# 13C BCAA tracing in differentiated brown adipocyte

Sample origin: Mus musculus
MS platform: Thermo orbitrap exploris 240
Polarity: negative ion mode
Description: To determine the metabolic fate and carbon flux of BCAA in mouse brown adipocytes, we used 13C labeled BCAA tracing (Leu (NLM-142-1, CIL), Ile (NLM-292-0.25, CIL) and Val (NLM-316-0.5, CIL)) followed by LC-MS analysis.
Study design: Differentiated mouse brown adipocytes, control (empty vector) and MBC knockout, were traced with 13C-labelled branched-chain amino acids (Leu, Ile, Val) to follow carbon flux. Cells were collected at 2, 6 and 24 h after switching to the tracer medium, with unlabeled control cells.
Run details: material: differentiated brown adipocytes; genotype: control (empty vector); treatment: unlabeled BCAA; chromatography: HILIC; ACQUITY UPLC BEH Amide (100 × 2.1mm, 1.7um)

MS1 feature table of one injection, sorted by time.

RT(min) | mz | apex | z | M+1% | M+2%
7.75 | 356.881 | 1.4e5 | - | - | -
7.75 | 354.881 | 9.9e4 | - | - | -
7.75 | 353.882 | 9.4e4 | - | - | -
7.75 | 240.871 | 9.0e4 | - | - | -
7.75 | 350.883 | 7.9e4 | - | - | -
7.76 | 220.983 | 1.0e5 | - | - | -
7.76 | 210.972 | 9.4e4 | - | - | -
7.78 | 235.954 | 6.7e5 | - | - | -
7.78 | 313.931 | 1.8e5 | - | - | -
7.78 | 223.020 | 1.5e5 | - | - | -
7.78 | 278.001 | 1.5e5 | - | - | -
7.78 | 208.935 | 1.0e5 | - | - | -
7.78 | 196.994 | 9.8e4 | - | - | -
7.78 | 154.947 | 9.7e4 | - | - | -
7.78 | 232.979 | 8.6e4 | - | - | -
7.79 | 172.958 | 7.5e5 | - | - | -
7.79 | 132.030 | 4.1e5 | - | - | -
7.79 | 613.140 | 4.1e5 | 1 | 21 | -
7.79 | 154.062 | 2.6e5 | - | - | -
7.79 | 323.029 | 2.5e5 | 1 | 11 | -
7.79 | 236.953 | 1.5e5 | - | - | -
7.79 | 146.966 | 9.1e4 | - | - | -
7.79 | 246.981 | 8.1e4 | - | - | -
7.82 | 319.044 | 2.5e5 | - | - | -
7.82 | 621.085 | 2.4e5 | 1 | 21 | -
7.82 | 216.958 | 2.4e5 | - | - | -
7.82 | 294.935 | 1.8e5 | - | - | -
7.82 | 301.033 | 1.6e5 | - | - | -
7.82 | 261.002 | 9.5e4 | - | - | -
7.82 | 229.012 | 8.8e4 | - | - | -
7.82 | 487.010 | 8.6e4 | - | - | -
7.83 | 232.010 | 1.1e6 | 1 | 4 | -
7.83 | 96.970 | 1.0e6 | - | - | -
7.83 | 632.100 | 8.5e5 | - | - | -
7.83 | 443.046 | 6.5e5 | 1 | 10 | -
7.83 | 192.018 | 5.8e5 | - | - | -
7.83 | 566.123 | 4.2e5 | 1 | 21 | -
7.83 | 452.036 | 2.2e5 | - | - | -
7.83 | 603.075 | 2.2e5 | - | - | -
7.83 | 465.028 | 1.6e5 | - | - | -
7.83 | 174.937 | 1.6e5 | - | - | -
7.83 | 676.064 | 1.5e5 | - | - | -
7.83 | 310.994 | 1.4e5 | - | - | -
7.83 | 315.012 | 1.4e5 | - | - | -
7.83 | 382.042 | 1.3e5 | - | - | -
7.83 | 120.981 | 1.1e5 | - | - | -
7.83 | 307.996 | 1.1e5 | - | - | -
7.83 | 268.974 | 1.0e5 | - | - | -
7.83 | 470.047 | 1.0e5 | - | - | -
7.83 | 350.015 | 9.2e4 | - | - | -
7.83 | 247.984 | 9.2e4 | - | - | -
7.83 | 211.026 | 8.2e4 | - | - | -
7.83 | 278.968 | 8.0e4 | - | - | -
7.85 | 118.999 | 6.4e5 | - | - | -
7.85 | 136.965 | 4.7e5 | - | - | -
7.85 | 378.995 | 3.5e5 | - | - | -
7.85 | 776.084 | 3.2e5 | - | - | -
7.85 | 798.066 | 2.7e5 | 1 | 22 | -
7.85 | 380.999 | 1.9e5 | - | - | -
7.85 | 288.006 | 1.8e5 | - | - | -
7.85 | 399.010 | 1.1e5 | - | - | -
7.85 | 394.978 | 1.0e5 | - | - | -
7.85 | 270.925 | 7.6e4 | - | - | -
7.86 | 314.965 | 5.6e5 | - | - | -
7.86 | 154.975 | 4.3e5 | - | - | -
7.86 | 314.014 | 2.9e5 | 1 | 7 | -
7.86 | 288.950 | 2.3e5 | - | - | -
7.86 | 232.952 | 2.0e5 | - | - | -
7.86 | 303.084 | 1.9e5 | - | - | -
7.86 | 455.047 | 1.9e5 | 1 | 15 | -
7.86 | 312.946 | 7.9e4 | - | - | -
7.86 | 396.016 | 7.8e4 | - | - | -
7.87 | 313.969 | 1.4e5 | - | - | -
7.87 | 189.040 | 1.3e5 | - | - | -
7.89 | 236.023 | 5.6e5 | 1 | 7 | -
7.89 | 587.030 | 4.5e5 | 1 | 19 | -
7.89 | 129.019 | 3.8e5 | - | - | -
7.89 | 297.004 | 2.6e5 | - | - | -
7.89 | 209.009 | 7.8e4 | - | - | -
7.90 | 271.057 | 3.5e5 | - | - | -
7.90 | 260.041 | 2.5e5 | - | - | -
7.90 | 467.035 | 1.9e5 | - | - | -
7.90 | 273.038 | 8.6e4 | - | - | -
7.92 | 175.025 | 3.8e5 | - | - | -
7.93 | 359.064 | 5.3e5 | 1 | 10 | -
7.93 | 168.991 | 2.6e5 | - | - | -
7.93 | 441.067 | 1.5e5 | - | - | -
7.93 | 246.968 | 8.4e4 | - | - | -
7.93 | 218.031 | 7.9e4 | - | - | -
7.96 | 561.108 | 1.2e5 | - | - | -
7.97 | 154.947 | 1.5e5 | - | - | -
7.97 | 677.113 | 9.4e4 | - | - | -
7.99 | 354.061 | 1.1e6 | 1 | 10 | -
7.99 | 278.001 | 2.4e5 | - | - | -
7.99 | 376.043 | 2.3e5 | - | - | -
7.99 | 208.935 | 1.8e5 | - | - | -
7.99 | 173.957 | 1.2e5 | - | - | -
7.99 | 398.025 | 1.0e5 | - | - | -
8.00 | 154.062 | 3.4e5 | - | - | -
8.00 | 588.075 | 1.3e5 | - | - | -
8.00 | 263.013 | 8.7e4 | - | - | -
8.00 | 181.009 | 8.5e4 | - | - | -
8.01 | 172.958 | 1.1e6 | - | - | -
8.01 | 235.954 | 1.0e6 | - | - | -
8.01 | 99.006 | 2.2e5 | - | - | -
8.01 | 196.994 | 1.3e5 | - | - | -
8.01 | 246.981 | 1.1e5 | - | - | -
8.03 | 313.931 | 3.5e5 | 1 | 20 | 12
8.03 | 426.022 | 3.3e5 | 1 | 12 | -
8.03 | 232.979 | 1.5e5 | - | - | -
8.03 | 146.966 | 1.1e5 | - | - | -
8.03 | 232.925 | 1.1e5 | - | - | -
8.04 | 259.022 | 2.9e5 | 1 | 8 | -
8.04 | 580.059 | 1.4e5 | 1 | 20 | -
8.04 | 204.015 | 1.2e5 | - | - | -
8.04 | 275.089 | 8.2e4 | - | - | -
8.06 | 161.009 | 8.9e5 | 1 | 5 | -
8.06 | 677.113 | 1.5e5 | 1 | 24 | -
8.06 | 438.021 | 1.0e5 | - | - | -
8.06 | 305.023 | 8.0e4 | - | - | -
8.06 | 145.014 | 7.9e4 | - | - | -
8.07 | 166.975 | 2.0e5 | - | - | -
8.07 | 244.952 | 8.1e4 | - | - | -
8.08 | 73.030 | 3.0e5 | - | - | -
8.08 | 214.942 | 1.9e5 | - | - | -
8.08 | 191.013 | 1.0e5 | - | - | -
8.08 | 290.968 | 8.2e4 | - | - | -
8.10 | 111.009 | 6.1e5 | - | - | -
8.10 | 78.959 | 5.0e5 | - | - | -
8.10 | 310.958 | 3.9e5 | - | - | -
8.10 | 261.073 | 2.5e5 | - | - | -
8.10 | 176.957 | 2.0e5 | - | - | -
8.10 | 254.900 | 2.0e5 | - | - | -
8.10 | 258.960 | 1.8e5 | - | - | -
8.10 | 179.038 | 1.6e5 | - | - | -
8.10 | 274.934 | 8.1e4 | - | - | -
8.10 | 288.997 | 7.6e4 | - | - | -
8.12 | 338.067 | 3.2e5 | - | - | -
8.12 | 118.015 | 2.5e5 | - | - | -
8.12 | 247.057 | 2.0e5 | - | - | -
8.12 | 202.075 | 1.4e5 | - | - | -
8.14 | 96.970 | 5.2e5 | - | - | -
8.14 | 196.976 | 5.0e5 | - | - | -
8.14 | 178.973 | 2.0e5 | - | - | -
8.14 | 282.958 | 7.8e4 | - | - | -
8.15 | 189.004 | 5.1e5 | 1 | 6 | 13
8.15 | 158.993 | 3.7e5 | - | - | -
8.15 | 577.012 | 1.7e5 | - | - | -
8.15 | 179.038 | 1.6e5 | 1 | 12 | -
8.16 | 111.009 | 8.1e5 | - | - | -
8.16 | 317.028 | 1.8e5 | - | - | -
8.16 | 402.995 | 1.6e5 | - | - | -
8.16 | 410.563 | 1.5e5 | - | - | -
8.16 | 260.976 | 1.1e5 | - | - | -
8.16 | 292.995 | 8.0e4 | - | - | -
8.16 | 168.991 | 7.8e4 | - | - | -
8.18 | 441.033 | 1.2e5 | - | - | -
8.19 | 191.025 | 2.6e5 | - | - | -
8.19 | 289.116 | 2.5e5 | - | - | -
8.21 | 172.958 | 7.1e5 | - | - | -
8.21 | 96.970 | 5.7e5 | - | - | -
8.21 | 140.012 | 4.0e5 | - | - | -
8.21 | 174.988 | 2.5e5 | - | - | -
8.21 | 237.989 | 7.7e4 | - | - | -
8.22 | 222.015 | 2.4e5 | - | - | -
8.22 | 610.113 | 1.3e5 | - | - | -
8.22 | 304.018 | 1.1e5 | - | - | -
8.26 | 259.023 | 3.5e5 | - | - | -
8.26 | 469.027 | 1.1e5 | - | - | -
8.27 | 155.002 | 1.1e6 | - | - | -
8.27 | 294.994 | 9.1e5 | 1 | 5 | 5
8.27 | 601.009 | 3.5e5 | - | - | -
8.27 | 310.958 | 2.6e5 | - | - | -
8.27 | 254.900 | 2.4e5 | - | - | -
8.27 | 293.997 | 2.2e5 | - | - | -
8.27 | 289.010 | 1.6e5 | - | - | -
8.27 | 270.986 | 1.6e5 | - | - | -
8.27 | 347.002 | 1.3e5 | - | - | -
8.27 | 406.542 | 8.7e4 | - | - | -
8.27 | 202.085 | 7.7e4 | - | - | -
8.27 | 370.924 | 7.7e4 | - | - | -
8.27 | 252.943 | 7.7e4 | - | - | -
8.29 | 112.986 | 9.6e5 | - | - | -
8.29 | 151.061 | 8.8e5 | - | - | -
8.29 | 527.971 | 8.2e5 | - | - | -
8.29 | 372.970 | 6.8e5 | 1 | 10 | -
8.29 | 184.986 | 4.1e5 | - | - | -
8.29 | 314.976 | 2.7e5 | - | - | -
8.29 | 549.953 | 2.4e5 | - | - | -
8.29 | 191.014 | 2.3e5 | - | - | -
8.29 | 394.978 | 1.2e5 | - | - | -
8.29 | 603.956 | 9.9e4 | - | - | -
8.29 | 376.030 | 9.4e4 | - | - | -
8.29 | 625.950 | 9.4e4 | - | - | -
8.29 | 583.966 | 8.2e4 | - | - | -
8.30 | 87.009 | 2.7e5 | - | - | -
8.30 | 216.015 | 9.9e4 | - | - | -
8.30 | 273.002 | 8.1e4 | - | - | -
8.31 | 101.024 | 3.7e5 | - | - | -
8.31 | 164.021 | 9.0e4 | - | - | -
8.33 | 400.955 | 1.3e5 | - | - | -
8.33 | 134.047 | 1.2e5 | - | - | -
8.34 | 521.984 | 3.5e5 | - | - | -
8.34 | 191.015 | 1.9e5 | - | - | -
8.34 | 576.028 | 8.5e4 | - | - | -
8.34 | 594.038 | 8.1e4 | - | - | -
8.36 | 313.924 | 2.1e5 | - | - | -
8.36 | 422.087 | 2.0e5 | - | - | -
8.36 | 408.958 | 1.1e5 | - | - | -
8.37 | 256.971 | 3.3e5 | - | - | -
8.37 | 212.980 | 1.3e5 | - | - | -
8.37 | 268.971 | 8.8e4 | - | - | -
8.38 | 234.941 | 8.2e5 | - | - | -
8.38 | 136.965 | 7.3e5 | - | - | -
8.38 | 521.000 | 6.7e5 | 1 | 10 | -
8.38 | 502.989 | 5.5e5 | 1 | 10 | -
8.38 | 503.973 | 3.7e5 | 1 | 14 | -
8.38 | 312.919 | 3.0e5 | - | - | -
8.38 | 314.965 | 2.7e5 | - | - | -
8.38 | 504.943 | 2.5e5 | - | - | -
8.38 | 542.981 | 1.9e5 | - | - | -
8.38 | 174.937 | 8.9e4 | - | - | -
8.40 | 372.961 | 5.9e5 | - | - | -
8.40 | 518.984 | 2.3e5 | 1 | 8 | -
8.40 | 667.065 | 2.3e5 | 1 | 35 | 46
8.40 | 373.945 | 1.8e5 | - | - | -
8.40 | 394.943 | 1.3e5 | - | - | -
8.40 | 333.029 | 1.1e5 | - | - | -
8.40 | 742.069 | 7.9e4 | - | - | -
8.41 | 298.913 | 6.5e5 | - | - | -
8.41 | 305.069 | 4.5e5 | 2 | 19 | -
8.41 | 316.924 | 3.4e5 | - | - | -
8.41 | 633.127 | 3.4e5 | 1 | 26 | -
8.41 | 655.109 | 1.1e5 | - | - | -
8.42 | 242.080 | 3.9e5 | 1 | 9 | -
8.42 | 168.043 | 1.4e5 | - | - | -
8.42 | 372.913 | 9.5e4 | - | - | -
8.42 | 455.996 | 8.0e4 | - | - | -
8.42 | 216.958 | 7.5e4 | - | - | -
8.44 | 479.962 | 2.2e5 | - | - | -
8.44 | 495.957 | 1.3e5 | - | - | -
8.45 | 497.972 | 2.4e5 | - | - | -
8.45 | 481.977 | 1.5e5 | - | - | -
8.45 | 179.038 | 1.5e5 | - | - | -
8.45 | 216.999 | 1.5e5 | - | - | -
8.45 | 480.946 | 1.0e5 | - | - | -
8.45 | 450.948 | 8.1e4 | - | - | -
8.46 | 346.934 | 1.4e5 | - | - | -
8.46 | 196.895 | 1.2e5 | - | - | -
8.46 | 328.924 | 8.2e4 | - | - | -
8.48 | 195.906 | 6.2e5 | - | - | -
8.48 | 96.960 | 3.8e5 | - | - | -
8.48 | 537.978 | 1.1e5 | - | - | -
8.48 | 270.925 | 1.0e5 | - | - | -
8.48 | 143.916 | 7.6e4 | - | - | -
8.49 | 314.908 | 8.9e5 | - | - | -
8.49 | 310.930 | 6.7e5 | - | - | -
8.49 | 174.947 | 4.1e5 | - | - | -
8.49 | 388.907 | 2.5e5 | 1 | 19 | 11
8.49 | 176.936 | 2.1e5 | - | - | -
8.49 | 336.890 | 1.6e5 | - | - | -
8.49 | 432.969 | 1.0e5 | - | - | -
8.50 | 151.061 | 8.8e5 | - | - | -
8.50 | 252.924 | 3.3e5 | - | - | -
8.50 | 330.902 | 1.1e5 | - | - | -
8.50 | 196.903 | 1.1e5 | - | - | -
8.50 | 312.891 | 1.0e5 | - | - | -
8.50 | 323.989 | 8.6e4 | - | - | -
8.50 | 153.991 | 8.2e4 | - | - | -
8.50 | 535.963 | 7.9e4 | - | - | -
8.52 | 371.974 | 1.7e5 | - | - | -
8.52 | 234.914 | 1.2e5 | - | - | -
8.52 | 262.953 | 7.8e4 | - | - | -
8.53 | 235.954 | 6.6e5 | - | - | -
8.53 | 87.009 | 2.5e5 | - | - | -
8.55 | 338.988 | 8.6e4 | - | - | -
8.56 | 196.905 | 7.9e4 | - | - | -
8.57 | 273.883 | 2.2e5 | - | - | -
8.59 | 272.883 | 1.1e6 | - | - | -
8.59 | 195.906 | 7.9e5 | - | - | -
8.59 | 192.911 | 2.3e5 | - | - | -
8.59 | 252.884 | 1.4e5 | - | - | -
8.60 | 254.882 | 1.4e5 | - | - | -
8.64 | 270.003 | 1.6e5 | 1 | 12 | -
8.66 | 151.061 | 9.1e5 | - | - | -
8.67 | 232.979 | 5.9e5 | - | - | -
8.67 | 173.957 | 3.3e5 | - | - | -
8.68 | 232.925 | 5.4e5 | - | - | -
8.71 | 255.108 | 1.1e6 | 1 | 8 | -
8.71 | 154.062 | 5.4e5 | 1 | 6 | -
8.71 | 369.198 | 4.1e5 | 1 | 9 | -
8.71 | 337.111 | 3.3e5 | 1 | 11 | -
8.71 | 347.216 | 2.3e5 | 1 | 15 | -
8.71 | 131.083 | 1.6e5 | - | - | -
8.71 | 451.201 | 1.3e5 | - | - | -
8.71 | 293.063 | 1.2e5 | - | - | -
8.71 | 521.328 | 1.1e5 | - | - | -
8.71 | 271.081 | 1.1e5 | - | - | -
8.71 | 419.113 | 1.1e5 | - | - | -
8.71 | 258.082 | 1.0e5 | - | - | -
8.71 | 328.028 | 9.3e4 | - | - | -
8.72 | 154.947 | 5.7e5 | - | - | -
8.75 | 73.029 | 2.6e5 | - | - | -
8.78 | 232.979 | 7.9e5 | - | - | -
8.78 | 196.994 | 4.8e5 | - | - | -
8.79 | 121.030 | 1.7e5 | - | - | -
8.79 | 320.048 | 9.0e4 | - | - | -
8.81 | 227.101 | 5.5e5 | 1 | 10 | -
8.81 | 166.984 | 3.0e5 | - | - | -
8.81 | 146.966 | 2.4e5 | - | - | -
8.81 | 309.105 | 2.0e5 | 1 | 10 | -
8.81 | 313.186 | 1.5e5 | - | - | -
8.81 | 293.176 | 1.4e5 | - | - | -
8.81 | 397.041 | 1.1e5 | 1 | 16 | -
8.81 | 341.191 | 1.0e5 | - | - | -
8.81 | 320.062 | 9.4e4 | 1 | 32 | -
8.81 | 265.057 | 9.0e4 | - | - | -
8.81 | 230.076 | 8.8e4 | - | - | -
8.82 | 173.957 | 4.4e5 | - | - | -
8.83 | 179.038 | 2.1e5 | - | - | -
8.86 | 355.977 | 1.5e5 | - | - | -
8.88 | 278.001 | 6.6e5 | - | - | -
8.88 | 116.929 | 5.9e5 | - | - | -
8.88 | 195.906 | 5.1e5 | - | - | -
8.88 | 173.957 | 4.6e5 | - | - | -
8.92 | 191.020 | 1.1e6 | - | - | -
8.92 | 201.026 | 1.3e5 | - | - | -
8.92 | 304.188 | 9.0e4 | - | - | -
8.93 | 323.146 | 1.1e5 | - | - | -
8.97 | 166.984 | 3.3e5 | - | - | -
9.01 | 154.947 | 6.2e5 | - | - | -
9.03 | 236.953 | 4.2e5 | - | - | -
9.03 | 179.038 | 2.1e5 | - | - | -
9.08 | 247.990 | 1.9e5 | - | - | -
9.11 | 166.984 | 3.6e5 | - | - | -
9.12 | 195.906 | 6.0e5 | - | - | -
9.14 | 191.020 | 1.1e6 | - | - | -
9.14 | 154.947 | 6.8e5 | - | - | -
9.16 | 166.984 | 3.4e5 | - | - | -
9.19 | 135.945 | 1.7e5 | - | - | -
9.19 | 263.013 | 8.3e4 | - | - | -
9.25 | 154.947 | 6.7e5 | - | - | -
9.25 | 116.929 | 5.4e5 | - | - | -
9.25 | 179.038 | 2.4e5 | - | - | -
9.26 | 166.984 | 3.6e5 | - | - | -
9.29 | 191.020 | 1.1e6 | - | - | -
9.30 | 192.911 | 2.0e5 | - | - | -
9.32 | 166.984 | 3.8e5 | - | - | -
9.33 | 381.009 | 8.8e4 | - | - | -
9.40 | 119.035 | 3.7e5 | - | - | -
9.41 | 154.947 | 7.1e5 | - | - | -
9.41 | 179.038 | 2.2e5 | - | - | -
9.44 | 73.029 | 2.7e5 | - | - | -
9.44 | 288.909 | 2.1e5 | - | - | -
9.44 | 250.982 | 1.3e5 | - | - | -
9.44 | 287.912 | 7.7e4 | - | - | -
9.47 | 195.906 | 6.2e5 | - | - | -
9.49 | 154.947 | 7.4e5 | - | - | -
9.52 | 112.986 | 9.6e5 | - | - | -
9.52 | 135.945 | 2.2e5 | - | - | -
9.55 | 350.860 | 2.1e5 | - | - | -
9.56 | 116.929 | 5.6e5 | - | - | -
9.56 | 166.984 | 3.8e5 | - | - | -
9.56 | 73.030 | 2.5e5 | - | - | -
9.56 | 292.892 | 1.9e5 | - | - | -
9.60 | 179.038 | 2.4e5 | - | - | -
9.60 | 126.905 | 1.6e5 | - | - | -
9.60 | 184.028 | 7.5e4 | - | - | -
9.62 | 116.929 | 5.8e5 | - | - | -
9.65 | 119.035 | 4.4e5 | - | - | -
9.65 | 166.984 | 3.9e5 | - | - | -
9.65 | 274.880 | 7.8e4 | - | - | -
9.66 | 314.931 | 3.0e5 | - | - | -
9.66 | 227.005 | 2.4e5 | - | - | -
9.66 | 192.911 | 2.1e5 | - | - | -
9.66 | 305.023 | 1.4e5 | 1 | 11 | -
9.67 | 244.961 | 8.5e4 | - | - | -
9.69 | 154.947 | 7.5e5 | - | - | -
9.70 | 75.009 | 1.9e5 | - | - | -
9.71 | 173.957 | 6.4e5 | 1 | 16 | -
9.71 | 292.946 | 2.0e5 | - | - | -
9.73 | 246.981 | 1.1e5 | - | - | -
9.73 | 171.103 | 8.0e4 | - | - | -
9.74 | 73.029 | 2.6e5 | - | - | -
9.74 | 295.920 | 1.1e5 | - | - | -
9.74 | 155.947 | 7.5e4 | - | - | -
9.75 | 299.006 | 1.5e5 | - | - | -
9.77 | 154.947 | 8.0e5 | - | - | -
9.77 | 683.268 | 1.9e5 | 1 | 30 | -
9.81 | 174.955 | 4.2e5 | - | - | -
9.81 | 129.056 | 8.3e4 | - | - | -
9.82 | 315.928 | 2.0e5 | - | - | -
9.82 | 233.979 | 1.3e5 | 1 | 23 | -
9.82 | 174.992 | 8.5e4 | - | - | -
9.84 | 133.014 | 1.1e6 | - | - | -
9.84 | 123.902 | 1.4e5 | - | - | -
9.84 | 325.968 | 8.7e4 | - | - | -
9.85 | 391.908 | 3.2e5 | 1 | 25 | 4
9.85 | 237.950 | 1.7e5 | - | - | -
9.85 | 234.976 | 9.6e4 | - | - | -
